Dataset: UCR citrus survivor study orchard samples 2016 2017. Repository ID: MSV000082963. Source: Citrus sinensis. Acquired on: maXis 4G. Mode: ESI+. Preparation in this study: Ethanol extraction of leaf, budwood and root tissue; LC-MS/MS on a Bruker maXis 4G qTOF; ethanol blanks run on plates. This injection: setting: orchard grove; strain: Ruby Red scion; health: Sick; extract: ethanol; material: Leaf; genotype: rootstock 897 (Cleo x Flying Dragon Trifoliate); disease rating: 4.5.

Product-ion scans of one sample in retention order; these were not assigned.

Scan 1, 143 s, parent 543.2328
145.0261 (int. 106)
175.0755 (int. 44)
177.0553 (int. 251)
184.0788 (int. 44)
207.0640 (int. 94)
498.7393 (int. 45)
507.4963 (int. 113)
519.0044 (int. 54)
541.2305 (int. 120)
543.2289 (int. 1000)

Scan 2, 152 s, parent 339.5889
147.0418 (int. 135)
153.0178 (int. 296)
154.0208 (int. 97)
179.0199 (int. 91)
209.0389 (int. 110)
237.0296 (int. 82)
273.0741 (int. 614)
283.0275 (int. 97)
319.0765 (int. 554)
328.0817 (int. 1000)

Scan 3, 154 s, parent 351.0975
127.0387 (int. 112)
147.0450 (int. 95)
153.0173 (int. 269)
219.0170 (int. 111)
237.0254 (int. 115)
273.0745 (int. 664)
274.0797 (int. 109)
310.0728 (int. 98)
319.0765 (int. 305)
328.0800 (int. 1000)

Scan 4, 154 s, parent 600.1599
129.0550 (int. 234)
153.0185 (int. 231)
273.0731 (int. 748)
274.0751 (int. 153)
329.0256 (int. 202)
331.1009 (int. 423)
347.0419 (int. 134)
365.0526 (int. 168)
446.1026 (int. 738)
600.1624 (int. 1000)

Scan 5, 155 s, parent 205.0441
105.0684 (int. 236)
106.0735 (int. 207)
171.0476 (int. 255)
173.0125 (int. 124)
175.0408 (int. 164)
179.0346 (int. 175)
192.0262 (int. 116)
192.0726 (int. 135)
195.0137 (int. 127)
205.0423 (int. 1000)

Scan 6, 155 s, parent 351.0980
127.0404 (int. 251)
147.0431 (int. 175)
153.0164 (int. 344)
203.0213 (int. 248)
237.0284 (int. 271)
273.0742 (int. 396)
310.0733 (int. 239)
319.0789 (int. 254)
328.0800 (int. 1000)
349.1369 (int. 280)

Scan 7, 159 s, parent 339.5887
143.0028 (int. 190)
153.0189 (int. 438)
203.0202 (int. 143)
225.0049 (int. 225)
235.1106 (int. 151)
245.1953 (int. 143)
273.0773 (int. 233)
310.0696 (int. 1000)
328.0807 (int. 426)
329.0357 (int. 341)

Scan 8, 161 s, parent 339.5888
85.0272 (int. 263)
153.0163 (int. 322)
177.0501 (int. 267)
197.0478 (int. 254)
246.0439 (int. 373)
255.0512 (int. 301)
271.0553 (int. 233)
273.0742 (int. 555)
319.0773 (int. 246)
328.0845 (int. 1000)

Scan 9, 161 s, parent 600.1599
85.0273 (int. 82)
129.0540 (int. 81)
147.0459 (int. 55)
147.0635 (int. 67)
153.0177 (int. 273)
271.0606 (int. 94)
273.0757 (int. 1000)
274.0773 (int. 136)
347.0434 (int. 71)
365.0531 (int. 113)

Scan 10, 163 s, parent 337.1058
80.1009 (int. 68)
108.0863 (int. 80)
161.1168 (int. 70)
177.0534 (int. 68)
266.0886 (int. 68)
285.0576 (int. 70)
309.0718 (int. 73)
317.3012 (int. 108)
318.0652 (int. 85)
337.1051 (int. 1000)

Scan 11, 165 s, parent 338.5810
149.0592 (int. 312)
177.0151 (int. 272)
177.0542 (int. 1000)
178.0556 (int. 368)
245.0412 (int. 352)
251.0811 (int. 248)
271.0365 (int. 328)
271.0633 (int. 440)
318.0715 (int. 456)
319.0851 (int. 256)

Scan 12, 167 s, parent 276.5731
147.0430 (int. 261)
161.0135 (int. 212)
175.0391 (int. 413)
207.0655 (int. 1000)
213.0418 (int. 227)
221.0345 (int. 258)
222.0470 (int. 588)
242.0582 (int. 196)
256.0602 (int. 353)
265.0630 (int. 420)

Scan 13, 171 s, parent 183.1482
97.9628 (int. 106)
156.1032 (int. 119)
156.1368 (int. 858)
159.0658 (int. 155)
159.9668 (int. 394)
167.0868 (int. 128)
170.0441 (int. 354)
177.0283 (int. 155)
179.0478 (int. 128)
183.1462 (int. 1000)

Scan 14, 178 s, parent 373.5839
85.0290 (int. 208)
147.0437 (int. 248)
153.0175 (int. 621)
203.0204 (int. 193)
237.0277 (int. 412)
266.0527 (int. 168)
271.0602 (int. 336)
273.0774 (int. 1000)
327.1581 (int. 292)
347.0629 (int. 201)

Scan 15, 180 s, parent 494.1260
145.0319 (int. 283)
175.0454 (int. 322)
177.0556 (int. 395)
207.0646 (int. 1000)
219.0120 (int. 215)
265.0443 (int. 202)
265.0789 (int. 232)
329.0436 (int. 223)
369.1248 (int. 318)
494.1272 (int. 369)

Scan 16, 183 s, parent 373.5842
147.0438 (int. 72)
153.0165 (int. 357)
203.0198 (int. 63)
219.0162 (int. 79)
271.0619 (int. 68)
273.0743 (int. 1000)
274.0802 (int. 131)
311.0484 (int. 82)
319.0764 (int. 111)
365.0724 (int. 120)

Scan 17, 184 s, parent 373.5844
147.0441 (int. 73)
153.0178 (int. 379)
189.0042 (int. 71)
225.0061 (int. 70)
273.0764 (int. 1000)
274.0787 (int. 207)
319.0749 (int. 83)
329.0541 (int. 72)
347.0610 (int. 77)
365.0728 (int. 239)

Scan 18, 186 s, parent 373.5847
85.0271 (int. 73)
147.0441 (int. 83)
153.0168 (int. 393)
189.0059 (int. 74)
273.0753 (int. 1000)
274.0809 (int. 139)
319.0777 (int. 114)
327.1619 (int. 85)
347.0639 (int. 70)
365.0782 (int. 188)

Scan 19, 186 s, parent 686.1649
129.0533 (int. 340)
153.0164 (int. 523)
273.0718 (int. 1000)
274.0804 (int. 311)
295.0575 (int. 761)
347.0410 (int. 320)
373.1067 (int. 337)
417.1014 (int. 343)
667.1884 (int. 232)
668.1985 (int. 212)

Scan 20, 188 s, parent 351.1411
181.0040 (int. 153)
218.1051 (int. 153)
233.0837 (int. 133)
247.1295 (int. 650)
286.0554 (int. 158)
310.3271 (int. 177)
318.0344 (int. 197)
331.1407 (int. 158)
349.1393 (int. 562)
351.1415 (int. 1000)

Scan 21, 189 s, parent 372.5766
142.9990 (int. 45)
203.0226 (int. 55)
227.0232 (int. 43)
237.0286 (int. 47)
271.0593 (int. 1000)
272.0648 (int. 208)
327.1585 (int. 81)
345.0287 (int. 60)
365.0712 (int. 76)
370.0821 (int. 50)

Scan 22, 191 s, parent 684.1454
159.1151 (int. 141)
271.0598 (int. 1000)
272.0645 (int. 221)
293.0425 (int. 240)
345.0297 (int. 314)
363.0420 (int. 335)
365.0784 (int. 139)
417.1007 (int. 135)
601.1617 (int. 156)
665.1703 (int. 135)

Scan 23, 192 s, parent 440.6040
119.0474 (int. 108)
175.0407 (int. 221)
176.0473 (int. 111)
207.0647 (int. 426)
399.0387 (int. 121)
411.0458 (int. 108)
411.0794 (int. 149)
420.0904 (int. 1000)
421.0876 (int. 104)
429.0444 (int. 106)

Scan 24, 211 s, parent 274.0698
153.0550 (int. 56)
159.0023 (int. 56)
177.0065 (int. 67)
202.0504 (int. 58)
211.0225 (int. 62)
229.0894 (int. 62)
231.0530 (int. 133)
234.9501 (int. 83)
252.9576 (int. 238)
274.0672 (int. 1000)

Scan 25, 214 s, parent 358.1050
85.0274 (int. 225)
153.0177 (int. 317)
161.0611 (int. 178)
219.0148 (int. 135)
237.0262 (int. 141)
253.0539 (int. 181)
287.0925 (int. 282)
317.0783 (int. 665)
326.0838 (int. 409)
335.0886 (int. 1000)

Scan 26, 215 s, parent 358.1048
85.0273 (int. 150)
153.0165 (int. 235)
253.0533 (int. 125)
287.0922 (int. 320)
288.0944 (int. 169)
317.0808 (int. 570)
326.0843 (int. 717)
335.0904 (int. 1000)
336.0881 (int. 159)
343.0523 (int. 167)

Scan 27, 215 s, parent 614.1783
85.0275 (int. 49)
129.0531 (int. 49)
147.0657 (int. 109)
153.0199 (int. 248)
154.0233 (int. 56)
287.0370 (int. 70)
287.0905 (int. 1000)
288.0953 (int. 165)
331.0971 (int. 121)
450.1468 (int. 56)

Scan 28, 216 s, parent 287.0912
133.0673 (int. 185)
153.0182 (int. 1000)
161.0500 (int. 146)
166.0227 (int. 191)
196.0117 (int. 152)
252.9624 (int. 163)
258.0447 (int. 169)
266.0723 (int. 146)
273.0642 (int. 573)
287.0878 (int. 624)

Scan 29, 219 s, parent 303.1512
154.0536 (int. 39)
159.0498 (int. 35)
177.0777 (int. 31)
229.0625 (int. 38)
229.0835 (int. 31)
253.1160 (int. 31)
259.0928 (int. 184)
288.1470 (int. 53)
294.1440 (int. 51)
303.1508 (int. 1000)

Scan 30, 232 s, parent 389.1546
130.0641 (int. 283)
136.0078 (int. 19)
170.0542 (int. 21)
171.0668 (int. 23)
225.0785 (int. 19)
341.1300 (int. 17)
366.1721 (int. 17)
375.6549 (int. 19)
377.6849 (int. 23)
389.1545 (int. 1000)

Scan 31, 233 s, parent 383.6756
177.0901 (int. 48)
213.0504 (int. 35)
230.0365 (int. 57)
240.1162 (int. 37)
287.1378 (int. 38)
298.1320 (int. 62)
355.1761 (int. 34)
368.6727 (int. 144)
374.6743 (int. 107)
383.6740 (int. 1000)

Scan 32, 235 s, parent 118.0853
116.9657 (int. 40)
118.0593 (int. 77)
118.0852 (int. 1000)

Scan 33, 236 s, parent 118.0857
91.0462 (int. 80)
97.0078 (int. 57)
100.0735 (int. 54)
118.0838 (int. 1000)

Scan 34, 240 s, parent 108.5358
81.0326 (int. 227)
87.0021 (int. 1000)
96.0094 (int. 455)
105.0131 (int. 455)

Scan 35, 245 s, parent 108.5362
96.0052 (int. 49)
98.5108 (int. 1000)
99.9460 (int. 68)
105.0179 (int. 216)

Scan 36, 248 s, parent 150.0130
101.9837 (int. 101)
105.0270 (int. 65)
127.0137 (int. 171)
131.9797 (int. 111)
132.0028 (int. 212)
139.0324 (int. 194)
145.0498 (int. 152)
146.0019 (int. 120)
148.0110 (int. 106)
150.0126 (int. 1000)

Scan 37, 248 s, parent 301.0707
128.0714 (int. 151)
129.0588 (int. 132)
147.0421 (int. 132)
175.0392 (int. 434)
229.0484 (int. 288)
243.1069 (int. 146)
248.9407 (int. 165)
286.0529 (int. 717)
290.0860 (int. 198)
301.0662 (int. 1000)

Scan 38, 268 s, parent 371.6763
181.0065 (int. 72)
315.0863 (int. 166)
316.1002 (int. 85)
327.1526 (int. 130)
343.0816 (int. 1000)
349.6611 (int. 89)
350.1638 (int. 89)
357.0999 (int. 163)
358.0989 (int. 91)
371.6774 (int. 610)

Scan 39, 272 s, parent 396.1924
232.0943 (int. 10)
297.1454 (int. 10)
298.9455 (int. 13)
306.1464 (int. 16)
333.6609 (int. 11)
373.6939 (int. 15)
382.1967 (int. 40)
382.6960 (int. 41)
387.6848 (int. 21)
396.1927 (int. 1000)

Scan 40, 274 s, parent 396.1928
177.0538 (int. 42)
194.9080 (int. 44)
273.0800 (int. 42)
274.1558 (int. 41)
290.1450 (int. 55)
302.9083 (int. 47)
349.0527 (int. 47)
382.1962 (int. 81)
392.1919 (int. 56)
396.1913 (int. 1000)

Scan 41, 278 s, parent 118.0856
78.9833 (int. 113)
88.9795 (int. 89)
118.0843 (int. 1000)

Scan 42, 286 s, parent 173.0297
112.9810 (int. 111)
116.0687 (int. 95)
122.0217 (int. 130)
125.9826 (int. 107)
126.9945 (int. 115)
132.0050 (int. 111)
150.0125 (int. 1000)
150.0382 (int. 115)
151.0261 (int. 126)
168.0311 (int. 142)

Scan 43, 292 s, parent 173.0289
122.0172 (int. 110)
130.0367 (int. 135)
132.0011 (int. 181)
134.1494 (int. 84)
139.0405 (int. 97)
150.0131 (int. 1000)
162.0065 (int. 59)
166.9879 (int. 76)
170.0367 (int. 110)
170.2045 (int. 101)

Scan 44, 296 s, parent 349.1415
121.0303 (int. 1000)
157.0155 (int. 743)
194.9975 (int. 857)
284.8861 (int. 885)
290.8897 (int. 800)
294.9631 (int. 857)
308.8991 (int. 771)
309.8510 (int. 943)
315.0293 (int. 857)
330.3941 (int. 857)

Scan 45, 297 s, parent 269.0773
186.0512 (int. 53)
200.0685 (int. 103)
214.0468 (int. 264)
215.0624 (int. 97)
226.1284 (int. 42)
228.0589 (int. 109)
229.0729 (int. 222)
239.0653 (int. 61)
242.9410 (int. 70)
257.0670 (int. 1000)

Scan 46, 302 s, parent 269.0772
177.0587 (int. 227)
182.9439 (int. 218)
185.9890 (int. 364)
229.0708 (int. 446)
230.9278 (int. 327)
234.0938 (int. 345)
244.0850 (int. 255)
249.9239 (int. 273)
251.0616 (int. 227)
257.0684 (int. 1000)

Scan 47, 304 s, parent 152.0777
97.9902 (int. 217)
98.0300 (int. 424)
110.0112 (int. 304)
111.0616 (int. 141)
114.0371 (int. 315)
126.0772 (int. 228)
129.0652 (int. 326)
146.9766 (int. 293)
150.0774 (int. 239)
152.0759 (int. 1000)

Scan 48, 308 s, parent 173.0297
84.9614 (int. 83)
107.0233 (int. 130)
122.0200 (int. 116)
132.0029 (int. 287)
148.0862 (int. 111)
148.9775 (int. 97)
149.9420 (int. 218)
150.0130 (int. 1000)
163.9724 (int. 194)
170.0370 (int. 185)

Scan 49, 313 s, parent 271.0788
181.0324 (int. 222)
233.0390 (int. 1000)
236.0475 (int. 278)
241.0496 (int. 271)
242.0433 (int. 741)
251.0407 (int. 957)
252.0394 (int. 278)
254.0566 (int. 210)
261.9153 (int. 216)
263.0466 (int. 235)

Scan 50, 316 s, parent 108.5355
87.0019 (int. 1000)
95.0111 (int. 571)
96.0111 (int. 911)
105.0124 (int. 571)

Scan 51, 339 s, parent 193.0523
123.0412 (int. 555)
133.0254 (int. 1000)
133.0424 (int. 629)
136.0130 (int. 537)
143.0262 (int. 481)
151.0326 (int. 870)
153.0039 (int. 778)
178.0276 (int. 611)
178.0606 (int. 629)
184.0503 (int. 555)

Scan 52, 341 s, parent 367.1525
215.0311 (int. 199)
227.0336 (int. 91)
232.0363 (int. 103)
244.0569 (int. 139)
274.0749 (int. 94)
307.0544 (int. 88)
331.0228 (int. 115)
348.0725 (int. 118)
365.1583 (int. 97)
367.1549 (int. 1000)

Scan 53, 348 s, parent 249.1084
111.0047 (int. 72)
123.1155 (int. 75)
134.9403 (int. 78)
186.0089 (int. 78)
201.9590 (int. 117)
209.0996 (int. 72)
220.0264 (int. 117)
220.9694 (int. 72)
227.9459 (int. 90)
249.1082 (int. 1000)

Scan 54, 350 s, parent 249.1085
93.0688 (int. 56)
170.9924 (int. 67)
198.0583 (int. 108)
207.9444 (int. 85)
227.0650 (int. 91)
229.0881 (int. 70)
233.9401 (int. 58)
237.0244 (int. 96)
246.7673 (int. 73)
249.1096 (int. 1000)

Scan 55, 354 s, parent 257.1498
162.0311 (int. 201)
189.0521 (int. 286)
201.0519 (int. 397)
211.0004 (int. 243)
217.0460 (int. 275)
227.0694 (int. 513)
229.0499 (int. 1000)
234.0546 (int. 175)
234.9319 (int. 180)
252.9487 (int. 270)

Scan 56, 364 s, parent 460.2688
119.0849 (int. 1000)
120.0882 (int. 138)
130.0332 (int. 73)
133.0652 (int. 88)
135.0789 (int. 560)
281.1380 (int. 374)
415.1604 (int. 87)
415.2076 (int. 565)
416.2169 (int. 141)
460.2733 (int. 470)

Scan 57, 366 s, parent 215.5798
128.0153 (int. 179)
137.0172 (int. 311)
161.0345 (int. 375)
163.0371 (int. 220)
170.0418 (int. 476)
179.0031 (int. 149)
186.0594 (int. 571)
194.0516 (int. 176)
195.0683 (int. 666)
204.0722 (int. 1000)

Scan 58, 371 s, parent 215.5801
131.0480 (int. 122)
170.0420 (int. 1000)
175.0017 (int. 145)
175.0365 (int. 196)
186.0662 (int. 408)
193.0534 (int. 188)
194.0456 (int. 149)
195.0661 (int. 577)
204.0728 (int. 251)
213.0381 (int. 141)

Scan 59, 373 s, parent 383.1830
185.0157 (int. 292)
187.0099 (int. 146)
221.1509 (int. 142)
237.0595 (int. 142)
241.0651 (int. 150)
258.0760 (int. 230)
313.1483 (int. 155)
334.9855 (int. 155)
349.0421 (int. 177)
383.1806 (int. 1000)

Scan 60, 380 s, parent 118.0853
96.9954 (int. 62)
118.0859 (int. 1000)

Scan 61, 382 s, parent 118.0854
118.0599 (int. 224)
118.0874 (int. 1000)

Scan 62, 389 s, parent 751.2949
153.1281 (int. 1000)
154.1301 (int. 100)
259.0981 (int. 106)
265.0836 (int. 95)
419.1339 (int. 252)
489.1158 (int. 149)
582.6597 (int. 87)
594.7666 (int. 98)
671.6259 (int. 100)
699.0012 (int. 108)

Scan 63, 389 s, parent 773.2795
135.1156 (int. 129)
265.0693 (int. 117)
295.9684 (int. 121)
349.1111 (int. 129)
409.1671 (int. 151)
419.1314 (int. 201)
424.2809 (int. 121)
580.2662 (int. 121)
645.1946 (int. 136)
773.2811 (int. 1000)

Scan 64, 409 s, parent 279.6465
95.0825 (int. 134)
136.9343 (int. 249)
149.0121 (int. 129)
156.0338 (int. 239)
173.1415 (int. 158)
174.0674 (int. 158)
197.1171 (int. 230)
198.9718 (int. 158)
216.9719 (int. 158)
278.1403 (int. 1000)

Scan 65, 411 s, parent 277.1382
95.0838 (int. 19)
107.0859 (int. 20)
131.0013 (int. 29)
147.0298 (int. 17)
149.0127 (int. 28)
156.0345 (int. 208)
167.0176 (int. 20)
177.0092 (int. 19)
234.9507 (int. 16)
277.1376 (int. 1000)

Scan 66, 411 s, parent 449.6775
76.0355 (int. 75)
84.0429 (int. 118)
113.0344 (int. 79)
130.0488 (int. 94)
259.1091 (int. 141)
389.8435 (int. 75)
398.0737 (int. 75)
400.3543 (int. 90)
440.6716 (int. 94)
449.6771 (int. 1000)

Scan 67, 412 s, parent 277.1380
95.0846 (int. 54)
131.0015 (int. 107)
147.0465 (int. 29)
149.0095 (int. 78)
156.0356 (int. 117)
157.8993 (int. 30)
167.0232 (int. 38)
234.9522 (int. 85)
236.9395 (int. 29)
277.1376 (int. 1000)

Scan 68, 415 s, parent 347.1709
156.0193 (int. 162)
180.0676 (int. 130)
201.0059 (int. 142)
209.0387 (int. 113)
224.0282 (int. 166)
275.1484 (int. 113)
313.2117 (int. 109)
321.0620 (int. 109)
322.4008 (int. 125)
347.1748 (int. 1000)

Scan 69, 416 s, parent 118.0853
91.0525 (int. 39)
115.5073 (int. 78)
118.0845 (int. 1000)

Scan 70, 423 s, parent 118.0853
100.1095 (int. 69)
118.0852 (int. 1000)

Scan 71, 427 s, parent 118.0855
92.8921 (int. 59)
118.0852 (int. 1000)

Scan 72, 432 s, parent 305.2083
155.0851 (int. 96)
186.0664 (int. 120)
251.0412 (int. 96)
260.9170 (int. 130)
261.9161 (int. 120)
273.3105 (int. 144)
275.1390 (int. 134)
283.9033 (int. 127)
284.9220 (int. 99)
305.2078 (int. 1000)

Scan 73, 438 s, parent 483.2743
155.0097 (int. 89)
259.0953 (int. 89)
311.2566 (int. 1000)
312.2582 (int. 255)
313.2780 (int. 248)
314.2737 (int. 119)
339.2792 (int. 108)
348.8619 (int. 115)
386.8953 (int. 95)
447.2439 (int. 164)

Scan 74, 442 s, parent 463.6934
84.0431 (int. 125)
130.0508 (int. 261)
252.0963 (int. 68)
285.0984 (int. 101)
335.2570 (int. 437)
336.2599 (int. 84)
399.6686 (int. 77)
426.1798 (int. 123)
455.6901 (int. 67)
463.6951 (int. 1000)

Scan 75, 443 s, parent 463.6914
84.0427 (int. 189)
130.0490 (int. 254)
177.0302 (int. 178)
252.0962 (int. 99)
285.0998 (int. 122)
335.2567 (int. 1000)
336.2609 (int. 254)
426.1763 (int. 100)
459.2149 (int. 149)
463.6942 (int. 789)

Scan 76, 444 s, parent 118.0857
115.9641 (int. 36)
118.0850 (int. 1000)

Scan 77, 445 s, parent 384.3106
121.0620 (int. 526)
124.1246 (int. 144)
130.0741 (int. 172)
165.0864 (int. 407)
249.1401 (int. 172)
271.1506 (int. 1000)
272.1570 (int. 302)
297.0763 (int. 144)
370.8800 (int. 182)
384.3054 (int. 880)

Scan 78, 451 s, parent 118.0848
95.5167 (int. 106)
118.0849 (int. 1000)

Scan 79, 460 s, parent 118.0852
76.9312 (int. 76)
118.0851 (int. 1000)

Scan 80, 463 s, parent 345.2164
120.9667 (int. 254)
131.0002 (int. 93)
233.0907 (int. 365)
267.2173 (int. 81)
270.9140 (int. 87)
289.2879 (int. 90)
304.9146 (int. 77)
309.9879 (int. 108)
324.9360 (int. 93)
345.2195 (int. 1000)

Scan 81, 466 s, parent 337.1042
97.1051 (int. 85)
98.9825 (int. 157)
151.1108 (int. 87)
190.8840 (int. 82)
239.1330 (int. 67)
252.9221 (int. 72)
276.9226 (int. 92)
287.9282 (int. 80)
333.1528 (int. 87)
337.1071 (int. 1000)

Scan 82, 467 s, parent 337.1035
154.0161 (int. 87)
236.1465 (int. 90)
250.8629 (int. 96)
307.9052 (int. 78)
315.1210 (int. 96)
316.2015 (int. 102)
319.1646 (int. 90)
319.9203 (int. 99)
335.1263 (int. 87)
337.1060 (int. 1000)

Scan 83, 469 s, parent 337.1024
98.9838 (int. 197)
135.0005 (int. 86)
220.0123 (int. 152)
294.9096 (int. 90)
308.9053 (int. 90)
320.9049 (int. 156)
325.8924 (int. 111)
330.9159 (int. 93)
333.1303 (int. 93)
337.0994 (int. 1000)

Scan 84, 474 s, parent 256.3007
182.8696 (int. 149)
205.0484 (int. 246)
208.9341 (int. 217)
217.0488 (int. 246)
227.0702 (int. 566)
229.0484 (int. 1000)
231.9403 (int. 269)
248.9009 (int. 160)
252.9487 (int. 526)
253.1439 (int. 166)

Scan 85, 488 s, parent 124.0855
84.9573 (int. 59)
124.0850 (int. 1000)

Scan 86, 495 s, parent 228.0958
81.0690 (int. 631)
137.0155 (int. 404)
146.0233 (int. 625)
160.0307 (int. 491)
175.0396 (int. 1000)
187.0398 (int. 380)
187.0648 (int. 959)
196.0769 (int. 737)
206.1362 (int. 304)
218.9963 (int. 573)

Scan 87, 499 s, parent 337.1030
159.0459 (int. 68)
205.0472 (int. 71)
207.0132 (int. 80)
227.0401 (int. 65)
278.0935 (int. 98)
295.9013 (int. 86)
300.9458 (int. 109)
333.2165 (int. 83)
335.2521 (int. 68)
337.1026 (int. 1000)

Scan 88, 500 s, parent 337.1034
155.0823 (int. 81)
252.9161 (int. 81)
265.1407 (int. 84)
284.9065 (int. 84)
291.8984 (int. 75)
296.9207 (int. 81)
326.9254 (int. 102)
334.8469 (int. 78)
335.2466 (int. 81)
337.1046 (int. 1000)

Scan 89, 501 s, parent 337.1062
117.0968 (int. 58)
172.9751 (int. 82)
242.9774 (int. 71)
287.1498 (int. 73)
294.9381 (int. 71)
305.6977 (int. 62)
308.9080 (int. 122)
317.0687 (int. 62)
335.2640 (int. 137)
337.1033 (int. 1000)

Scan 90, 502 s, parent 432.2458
81.0688 (int. 170)
153.0029 (int. 129)
293.1331 (int. 254)
318.1805 (int. 209)
349.1687 (int. 257)
367.1801 (int. 251)
405.8596 (int. 125)
421.2332 (int. 174)
421.7370 (int. 170)
432.2466 (int. 1000)

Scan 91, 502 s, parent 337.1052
135.9200 (int. 124)
242.9002 (int. 121)
270.9411 (int. 113)
297.1078 (int. 92)
302.2246 (int. 110)
308.9112 (int. 156)
312.8912 (int. 96)
315.0255 (int. 117)
331.0087 (int. 103)
337.1029 (int. 1000)

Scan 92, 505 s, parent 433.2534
329.8839 (int. 71)
335.2612 (int. 72)
361.7568 (int. 60)
364.1561 (int. 92)
385.1929 (int. 108)
423.7062 (int. 71)
430.3184 (int. 125)
431.2310 (int. 72)
431.2751 (int. 124)
433.2534 (int. 1000)

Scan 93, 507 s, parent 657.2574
441.1920 (int. 93)
468.1753 (int. 81)
496.1765 (int. 103)
542.2144 (int. 70)
569.2424 (int. 195)
570.2440 (int. 160)
597.2349 (int. 541)
598.2417 (int. 296)
599.2391 (int. 160)
657.2564 (int. 1000)

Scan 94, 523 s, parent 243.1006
145.0620 (int. 116)
157.0629 (int. 111)
173.0562 (int. 166)
189.0533 (int. 246)
195.0544 (int. 206)
199.0406 (int. 171)
200.0478 (int. 141)
201.9425 (int. 146)
223.9319 (int. 141)
243.0986 (int. 1000)

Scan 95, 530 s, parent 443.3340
171.1174 (int. 147)
352.8912 (int. 91)
354.8638 (int. 99)
397.8713 (int. 110)
418.2192 (int. 116)
418.3638 (int. 102)
422.2454 (int. 79)
432.3685 (int. 96)
438.1186 (int. 79)
443.3382 (int. 1000)

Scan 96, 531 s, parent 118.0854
78.9836 (int. 44)
118.0850 (int. 1000)

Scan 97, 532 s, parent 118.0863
103.9512 (int. 67)
118.0858 (int. 1000)

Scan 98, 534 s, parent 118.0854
76.9259 (int. 59)
94.9418 (int. 81)
96.0094 (int. 87)
103.0160 (int. 102)
113.9664 (int. 127)
118.0844 (int. 1000)

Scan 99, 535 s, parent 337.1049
157.0065 (int. 142)
197.1205 (int. 111)
215.0227 (int. 106)
227.0654 (int. 155)
270.0951 (int. 102)
283.9013 (int. 124)
295.0690 (int. 133)
306.0227 (int. 124)
335.1036 (int. 97)
337.1004 (int. 1000)

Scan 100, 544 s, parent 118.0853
96.9938 (int. 62)
118.0860 (int. 1000)

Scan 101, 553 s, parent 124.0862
84.9593 (int. 74)
90.9447 (int. 57)
97.0286 (int. 47)
118.0357 (int. 78)
124.0846 (int. 1000)

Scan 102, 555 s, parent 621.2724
405.1448 (int. 43)
434.1977 (int. 65)
447.2232 (int. 68)
475.2564 (int. 43)
519.2459 (int. 49)
521.2669 (int. 64)
533.2293 (int. 42)
547.2407 (int. 49)
593.2758 (int. 83)
621.2719 (int. 1000)

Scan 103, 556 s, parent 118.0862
94.9442 (int. 157)
118.0875 (int. 1000)

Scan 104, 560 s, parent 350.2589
109.0983 (int. 102)
223.0469 (int. 131)
231.1471 (int. 151)
239.2367 (int. 109)
311.1204 (int. 102)
313.2706 (int. 151)
318.8040 (int. 95)
331.2186 (int. 297)
347.1994 (int. 109)
350.2590 (int. 1000)

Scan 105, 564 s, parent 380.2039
85.0274 (int. 102)
245.0992 (int. 76)
263.0939 (int. 72)
271.0920 (int. 62)
281.0989 (int. 150)
299.1154 (int. 491)
300.1201 (int. 64)
312.8709 (int. 81)
335.1839 (int. 74)
380.2014 (int. 1000)

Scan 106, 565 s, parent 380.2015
95.0510 (int. 74)
99.9873 (int. 71)
167.0295 (int. 46)
281.0919 (int. 51)
281.1095 (int. 86)
299.1086 (int. 164)
300.1260 (int. 42)
317.1790 (int. 42)
355.8346 (int. 61)
380.2037 (int. 1000)

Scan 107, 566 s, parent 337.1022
149.0552 (int. 121)
222.9354 (int. 102)
293.9770 (int. 140)
294.9286 (int. 219)
295.9086 (int. 112)
316.0998 (int. 102)
324.8612 (int. 144)
328.9124 (int. 112)
335.1478 (int. 140)
337.1056 (int. 1000)

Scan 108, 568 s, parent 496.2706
266.0824 (int. 111)
279.0417 (int. 127)
317.1838 (int. 143)
416.7904 (int. 95)
454.2355 (int. 113)
487.2626 (int. 1000)
487.7682 (int. 559)
488.2646 (int. 148)
488.7660 (int. 106)
496.2727 (int. 176)

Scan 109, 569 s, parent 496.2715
228.0571 (int. 159)
315.1665 (int. 159)
333.1701 (int. 283)
335.1899 (int. 142)
349.1658 (int. 237)
351.1843 (int. 223)
487.2595 (int. 1000)
487.7628 (int. 477)
488.2578 (int. 171)
493.3123 (int. 136)

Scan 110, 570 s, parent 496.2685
315.1578 (int. 64)
333.1746 (int. 69)
339.1819 (int. 61)
349.1634 (int. 97)
356.1425 (int. 134)
420.1415 (int. 69)
487.2625 (int. 1000)
487.7683 (int. 617)
488.2682 (int. 151)
496.2649 (int. 129)

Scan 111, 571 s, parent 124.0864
84.9577 (int. 98)
124.0863 (int. 1000)

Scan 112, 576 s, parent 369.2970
97.0272 (int. 80)
184.2066 (int. 86)
202.9491 (int. 96)
232.9072 (int. 80)
235.8605 (int. 108)
286.8388 (int. 99)
324.7476 (int. 86)
327.8838 (int. 120)
359.3742 (int. 93)
369.2960 (int. 1000)

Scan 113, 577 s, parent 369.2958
84.9616 (int. 118)
149.0022 (int. 109)
242.1464 (int. 147)
305.8800 (int. 113)
321.8862 (int. 143)
326.9828 (int. 126)
338.8984 (int. 156)
345.8858 (int. 231)
352.8508 (int. 118)
369.2968 (int. 1000)

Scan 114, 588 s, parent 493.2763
183.8548 (int. 161)
240.9181 (int. 144)
269.1074 (int. 161)
283.0740 (int. 136)
291.1172 (int. 177)
365.1250 (int. 210)
365.1561 (int. 206)
452.2299 (int. 198)
491.2614 (int. 169)
493.2781 (int. 1000)

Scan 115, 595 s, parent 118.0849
76.9329 (int. 44)
77.9301 (int. 105)
94.9411 (int. 238)
118.0834 (int. 1000)

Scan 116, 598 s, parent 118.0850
116.9581 (int. 42)
116.9727 (int. 50)
118.0649 (int. 82)
118.0858 (int. 1000)
118.1063 (int. 122)

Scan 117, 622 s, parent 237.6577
74.9767 (int. 108)
83.0807 (int. 97)
97.0999 (int. 134)
130.9970 (int. 339)
149.0112 (int. 336)
150.0164 (int. 101)
167.0202 (int. 300)
208.1413 (int. 224)
217.1448 (int. 1000)
226.1509 (int. 997)

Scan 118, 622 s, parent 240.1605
85.0980 (int. 121)
86.9731 (int. 68)
97.0976 (int. 110)
131.0023 (int. 178)
134.9941 (int. 80)
149.0104 (int. 462)
167.0227 (int. 172)
208.1402 (int. 240)
217.1461 (int. 678)
226.1517 (int. 1000)
